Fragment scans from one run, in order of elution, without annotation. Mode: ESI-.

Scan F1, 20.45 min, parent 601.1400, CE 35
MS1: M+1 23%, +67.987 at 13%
strong (>30%): 583.2458 503.2423 425.1254 383.2393 280.8870
medium (5-30%): 541.3732 438.9816 427.0244 220.9467 178.9867

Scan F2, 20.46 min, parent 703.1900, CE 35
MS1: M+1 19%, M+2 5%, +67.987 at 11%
strong (>30%): 666.2432 665.2968 587.1429 545.2841
medium (5-30%): 667.4931 502.9970 443.0457 424.9660 383.3431 340.8489

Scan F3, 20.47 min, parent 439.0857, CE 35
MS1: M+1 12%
strong (>30%): 421.4146 396.2569 393.1664 379.3597 348.1728 328.1828 276.9730 259.0727 179.1350 161.0149

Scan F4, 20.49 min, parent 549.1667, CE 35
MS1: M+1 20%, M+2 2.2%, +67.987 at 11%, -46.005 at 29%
strong (>30%): 503.0979
medium (5-30%): 502.4366 442.9023 340.9158
weak (<5%): 424.9490 369.2328 280.8275 179.0980 161.1373

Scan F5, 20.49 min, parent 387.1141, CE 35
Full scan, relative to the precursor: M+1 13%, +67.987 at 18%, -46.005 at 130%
strong (>30%): 341.2300
medium (5-30%): 297.1938
weak (<5%): 323.0232 267.1853 161.0346

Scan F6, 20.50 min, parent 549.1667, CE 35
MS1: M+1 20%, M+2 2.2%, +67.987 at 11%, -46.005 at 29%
strong (>30%): 504.2426
medium (5-30%): 503.2722 444.0211 369.1880 342.0992 341.1059
weak (<5%): 532.9291 442.9377 384.1640 383.0497

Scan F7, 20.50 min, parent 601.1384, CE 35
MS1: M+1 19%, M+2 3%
strong (>30%): 583.2986 503.3360 439.1520 425.2094 383.3315 258.9982 221.0052
medium (5-30%): 563.0522 541.0052 341.0223

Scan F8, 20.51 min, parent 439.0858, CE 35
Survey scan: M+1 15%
strong (>30%): 421.2564 379.0204 341.0258 161.0026
medium (5-30%): 403.1958 349.3404 341.6902 306.2349 277.0257 219.1995

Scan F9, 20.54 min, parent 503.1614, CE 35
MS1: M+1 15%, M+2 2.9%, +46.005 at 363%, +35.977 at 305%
strong (>30%): 323.1947
medium (5-30%): 457.0952 425.0423 341.0999 245.1704 221.0135 178.9860 160.9686
weak (<5%): 465.4986 442.9373

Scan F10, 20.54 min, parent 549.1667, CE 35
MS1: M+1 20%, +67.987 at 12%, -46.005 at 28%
strong (>30%): 504.0911 503.2618
medium (5-30%): 443.9918 341.9649 340.9196
weak (<5%): 504.7114 459.9813 425.9758 369.2343 160.8793

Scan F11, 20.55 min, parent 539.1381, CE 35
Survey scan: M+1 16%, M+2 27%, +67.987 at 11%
strong (>30%): 504.2363 503.2310 425.1203 340.8841
medium (5-30%): 505.2980 383.0617 342.0622 280.8098 178.9896 160.9487

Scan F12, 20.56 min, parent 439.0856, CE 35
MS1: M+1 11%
strong (>30%): 421.1359 403.1805 341.0930 179.0606 160.9214
medium (5-30%): 394.9407 392.8717 378.9575 277.0723 220.9657

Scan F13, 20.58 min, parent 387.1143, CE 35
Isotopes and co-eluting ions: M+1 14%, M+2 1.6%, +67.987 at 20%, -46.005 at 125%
strong (>30%): 341.1494
weak (<5%): 297.2531 262.9022 225.1362 179.0486 160.9832

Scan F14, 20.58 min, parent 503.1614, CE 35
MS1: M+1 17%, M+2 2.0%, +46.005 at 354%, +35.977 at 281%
strong (>30%): 323.0775
medium (5-30%): 485.1079 457.0524 442.7277 425.0094 340.9584 221.0527 178.9598
weak (<5%): 245.0692 143.1100

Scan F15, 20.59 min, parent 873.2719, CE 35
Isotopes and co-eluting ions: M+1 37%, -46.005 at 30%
strong (>30%): 837.1721 827.2972 760.9418 558.3272
medium (5-30%): 753.0199 711.1562 501.0445 485.1058 368.9803

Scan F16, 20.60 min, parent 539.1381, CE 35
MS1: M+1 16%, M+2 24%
strong (>30%): 504.2423 503.2252 425.0977
medium (5-30%): 505.4057 443.0951 383.1371 341.0381 304.1672 178.9968 161.0451

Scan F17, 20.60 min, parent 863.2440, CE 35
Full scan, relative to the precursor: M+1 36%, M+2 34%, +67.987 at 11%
strong (>30%): 827.1896
medium (5-30%): 749.2713 707.2524 665.0518 605.0327 587.2371 545.2455 502.9240
weak (<5%): 424.9046 340.9874

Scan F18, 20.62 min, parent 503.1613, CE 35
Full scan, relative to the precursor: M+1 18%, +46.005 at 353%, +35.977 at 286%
strong (>30%): 323.2027
medium (5-30%): 485.0614 457.0629 424.8464 391.1869 341.1040 262.9495 179.0408 161.0519 142.8988

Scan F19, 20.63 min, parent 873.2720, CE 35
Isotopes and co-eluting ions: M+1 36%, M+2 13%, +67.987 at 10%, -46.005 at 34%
strong (>30%): 828.6969 813.0477 706.8281 619.0026 501.2621 369.0011
medium (5-30%): 829.4164 827.2200 783.2449 310.8016

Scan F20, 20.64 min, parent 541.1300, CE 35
strong (>30%): 503.2180 425.0317
medium (5-30%): 505.2596 504.2349 443.0571 383.3047 340.9666 304.2502 179.0332 161.0412

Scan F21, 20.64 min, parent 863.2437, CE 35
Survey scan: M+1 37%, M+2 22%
strong (>30%): 827.2384
medium (5-30%): 749.3404 707.3039 665.1328 605.0983 587.0667 545.2936 502.9672 485.3172 383.1911

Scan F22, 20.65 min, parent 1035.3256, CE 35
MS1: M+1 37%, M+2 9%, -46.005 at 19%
strong (>30%): 1000.6876 999.3058
medium (5-30%): 888.1788 873.2560

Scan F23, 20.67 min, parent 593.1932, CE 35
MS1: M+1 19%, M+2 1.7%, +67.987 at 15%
strong (>30%): 503.1797 341.0854
medium (5-30%): 442.7615 425.0286 280.9080
weak (<5%): 575.2172 557.3352 547.3053 383.3771 179.0308

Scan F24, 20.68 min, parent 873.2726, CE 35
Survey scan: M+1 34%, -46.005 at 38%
strong (>30%): 829.2171 827.6723 827.0701 408.7056 369.1162
medium (5-30%): 775.5942 752.7896 705.0217 663.2881 545.2175

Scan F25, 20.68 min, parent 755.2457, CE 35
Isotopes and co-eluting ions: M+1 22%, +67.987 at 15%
strong (>30%): 665.1559
medium (5-30%): 736.9655 719.1208 710.2361 619.0272 545.2335 503.0543 340.8749
weak (<5%): 689.2951 600.6925

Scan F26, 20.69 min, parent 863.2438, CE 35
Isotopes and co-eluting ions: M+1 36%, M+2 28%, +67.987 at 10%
strong (>30%): 827.1906 665.0618
medium (5-30%): 749.1776 707.3886 604.9739 545.3677 502.8642 485.3234 443.0626 340.9955

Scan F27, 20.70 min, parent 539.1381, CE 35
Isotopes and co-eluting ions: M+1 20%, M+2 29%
strong (>30%): 504.2491 503.1966 425.0087
medium (5-30%): 442.8164 426.0950 383.2531 342.0335 340.9380 178.9832 160.9864

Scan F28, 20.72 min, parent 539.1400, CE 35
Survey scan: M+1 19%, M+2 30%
strong (>30%): 503.2175 425.0937
medium (5-30%): 442.7983 383.1818 340.9916 280.9611 178.9008 161.0000
weak (<5%): 323.1167 262.9115

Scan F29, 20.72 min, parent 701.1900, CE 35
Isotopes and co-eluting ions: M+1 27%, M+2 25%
strong (>30%): 665.2020 587.1555
medium (5-30%): 605.0004 545.2492 502.8928 443.0773 425.0200 383.2396 340.9809
weak (<5%): 280.7790

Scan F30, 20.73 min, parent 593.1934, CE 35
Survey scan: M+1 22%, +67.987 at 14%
strong (>30%): 503.2250
medium (5-30%): 556.9645 442.8516 424.9797 341.0478 179.0821
weak (<5%): 547.3979 473.0642 280.7330 221.0545

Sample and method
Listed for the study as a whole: food metagenome, blank sample
Acquired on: LTQ-FT (Thermo Fisher Scientific)
Sample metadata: food: Pork sausage Vienna; organism: food metagenome
Title: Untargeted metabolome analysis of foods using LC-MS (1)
